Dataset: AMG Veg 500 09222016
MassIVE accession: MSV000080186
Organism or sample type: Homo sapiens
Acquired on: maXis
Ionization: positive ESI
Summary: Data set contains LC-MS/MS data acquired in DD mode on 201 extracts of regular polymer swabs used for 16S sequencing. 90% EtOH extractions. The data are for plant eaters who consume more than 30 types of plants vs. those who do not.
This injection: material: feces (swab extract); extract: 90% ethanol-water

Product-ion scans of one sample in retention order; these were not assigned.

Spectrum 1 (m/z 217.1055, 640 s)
m/z, intensité
217.1077, 100
151.9401, 36
133.9813, 19
194.9987, 16
191.8862, 15
213.8917, 14
205.9225, 13
130.9657, 13
186.9414, 12
171.9345, 12
174.9516, 11
175.9642, 11
146.9603, 10
210.8906, 9
165.9597, 9
133.9295, 8
194.9373, 4

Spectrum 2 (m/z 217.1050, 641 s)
m/z, intensité
217.1066, 100
156.9508, 21
146.9642, 19
210.9335, 16
151.9414, 14
141.9625, 13
149.9630, 13
174.1920, 13
175.9745, 12
157.9691, 11
171.9205, 11
103.9426, 11
125.9892, 10
128.9500, 10
177.9790, 10
135.8995, 10
100.9665, 9
166.9455, 8
175.0011, 8
134.9291, 7
198.1871, 7
145.9649, 6

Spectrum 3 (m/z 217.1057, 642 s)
m/z, intensité
217.1054, 100
145.9778, 25
96.9357, 17
184.8764, 17
165.9919, 12
144.9838, 10
151.9426, 9
193.9503, 9
209.9519, 9
172.9573, 8
97.0661, 8
154.9934, 8
165.9678, 7
193.9857, 5

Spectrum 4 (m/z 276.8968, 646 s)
m/z, intensité
213.9215, 100
253.8805, 56
185.9286, 34
231.9327, 32
203.9414, 32
201.9440, 30
201.9260, 26
254.9473, 26
273.1409, 22
186.9386, 21
211.9291, 21
257.9796, 18
179.9149, 18
183.9079, 18
229.9375, 17
234.9370, 16
241.8792, 15
159.9691, 15
113.9658, 15
206.9867, 15
196.9403, 14
224.9062, 14
167.9311, 14
154.9903, 13
227.9069, 13
184.9386, 13
225.0454, 13
195.8775, 12

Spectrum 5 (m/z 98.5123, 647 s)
m/z, intensité
96.0099, 100
87.0055, 49
95.0115, 12
88.9531, 6

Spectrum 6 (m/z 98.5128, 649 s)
m/z, intensité
87.0066, 100
96.0089, 41
77.0004, 21
86.0071, 16
89.9509, 14

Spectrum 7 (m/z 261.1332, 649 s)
m/z, intensité
261.1331, 100
241.2388, 16
259.1217, 16
161.0678, 13
83.0853, 13
188.8812, 12
133.0714, 11
237.9046, 11
255.9165, 11
226.8974, 10
243.1595, 10
214.9263, 9
254.8891, 7
246.9059, 7
200.8728, 7
252.2669, 4

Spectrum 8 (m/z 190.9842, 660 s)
m/z, intensité
121.9669, 100
131.9639, 30
155.9745, 21
123.9674, 17
167.9812, 17
166.9794, 15
97.0988, 12
166.9045, 12
144.9493, 11
149.9741, 11
138.9873, 10
167.0537, 10
185.9663, 10
100.9932, 9
98.9547, 9
146.9808, 8
178.9093, 6
166.9582, 6
144.9787, 4

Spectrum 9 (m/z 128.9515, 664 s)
m/z, intensité
128.9495, 100
114.9714, 70
104.0124, 16
90.9496, 12
125.8608, 8
96.9562, 6

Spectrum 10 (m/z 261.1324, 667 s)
m/z, intensité
261.1335, 100
239.8891, 18
229.9541, 13
209.8873, 13
186.9392, 11
151.9905, 11
236.0105, 10
226.9734, 9
236.8713, 8
249.9189, 7
193.9846, 6
238.7591, 6

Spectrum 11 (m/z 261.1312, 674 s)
m/z, intensité
261.1314, 100
170.9402, 19
215.9073, 17
239.0211, 17
259.1159, 14
232.9415, 14
203.0258, 13
248.8335, 12
128.0499, 11
245.9176, 5

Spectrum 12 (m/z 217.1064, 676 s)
m/z, intensité
217.1038, 100
151.9423, 21
117.9607, 10
83.0840, 10
153.9835, 10
133.9236, 9
157.9740, 9
174.9554, 9
127.9670, 7
192.9630, 7
215.0824, 6
118.0501, 5
130.8570, 4
133.9720, 3

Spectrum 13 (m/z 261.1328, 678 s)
m/z, intensité
261.1316, 100
208.8718, 14
163.0315, 10
216.9798, 9
235.0681, 9
235.1674, 8
166.9085, 7
190.8784, 6
181.9824, 6
181.2236, 5

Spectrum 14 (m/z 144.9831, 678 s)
m/z, intensité
121.9672, 100
144.9830, 38
114.9706, 14
123.9686, 12
122.9732, 11

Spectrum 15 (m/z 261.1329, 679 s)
m/z, intensité
261.1344, 100
259.1177, 8
253.8786, 8
241.1131, 7
169.1205, 7
237.9433, 5

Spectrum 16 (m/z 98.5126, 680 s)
m/z, intensité
87.0038, 100
96.0099, 57
78.0011, 19
95.0125, 8

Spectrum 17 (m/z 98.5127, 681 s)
m/z, intensité
96.0081, 100
87.0052, 66
77.9998, 16
90.9517, 12

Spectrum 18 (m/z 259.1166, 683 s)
m/z, intensité
259.1130, 100
126.9860, 16
129.0565, 13
199.1543, 13
181.2010, 12
240.9447, 11
215.9918, 10
232.2408, 10
152.9373, 10
189.8670, 9
256.1599, 8
177.9771, 7
236.8117, 4

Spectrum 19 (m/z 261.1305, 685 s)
m/z, intensité
261.1301, 100
166.9847, 15
211.9565, 14
99.1231, 13
259.1101, 10
236.8821, 8
221.8754, 7
190.9875, 4

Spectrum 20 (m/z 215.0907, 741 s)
m/z, intensité
215.0912, 100
196.1292, 11
197.1220, 11
172.9650, 8

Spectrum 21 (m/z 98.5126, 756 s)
m/z, intensité
87.0047, 100
96.0114, 32
84.9507, 9
87.0496, 4

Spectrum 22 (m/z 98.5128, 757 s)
m/z, intensité
87.0056, 100
96.0104, 74
95.0125, 28
86.0067, 18
82.9980, 12
97.0105, 9

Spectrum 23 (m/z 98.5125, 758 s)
m/z, intensité
87.0038, 100
96.0100, 75
95.0159, 14
86.0085, 10
88.0031, 6
95.9455, 5
87.0383, 4
96.0835, 4
97.0079, 4

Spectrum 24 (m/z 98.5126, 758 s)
m/z, intensité
96.0092, 100
87.0031, 83
97.0105, 39
86.0075, 15
90.9485, 14
77.9997, 10
92.9551, 8
95.0118, 8
88.0034, 5
74.9519, 5
74.9351, 4
76.9431, 4

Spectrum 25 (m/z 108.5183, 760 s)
m/z, intensité
96.0106, 100
97.0069, 31
95.0178, 26
104.0190, 25
88.0030, 25
90.0092, 19
99.9458, 17
97.9431, 15
86.0040, 13
79.0519, 13

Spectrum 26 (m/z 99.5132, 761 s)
m/z, intensité
96.0104, 100
87.0046, 78
97.0091, 58
78.9972, 11
88.0040, 8
74.9369, 6
98.0045, 5

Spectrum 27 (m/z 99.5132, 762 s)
m/z, intensité
96.0103, 100
97.0085, 97
87.0047, 47
88.0081, 25
90.9480, 23
89.9486, 11
92.9492, 11
86.9032, 10
77.9984, 7
97.0997, 6
96.0933, 4

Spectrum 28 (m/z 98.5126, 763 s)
m/z, intensité
96.0101, 100
87.0043, 40
97.0099, 29
88.9518, 9
85.9931, 7
95.0128, 7

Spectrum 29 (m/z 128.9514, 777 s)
m/z, intensité
114.9720, 100
128.9497, 43
100.0268, 19
118.9696, 18
124.9646, 13
88.9908, 11

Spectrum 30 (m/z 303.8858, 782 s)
m/z, intensité
226.8970, 100
180.8911, 40
215.9026, 34
198.9006, 20
208.8833, 18
224.9018, 18
280.8636, 16
206.8908, 15
197.8896, 14
190.8759, 12
298.8780, 12
253.8813, 12
254.8822, 12
189.8741, 12
281.8763, 12
172.8752, 9
232.9088, 9
234.8907, 9
188.8758, 8
195.8712, 8
300.7937, 8
179.9092, 8
184.9535, 8
281.9208, 8
227.8921, 8
239.9754, 7
260.8600, 7
274.8793, 7
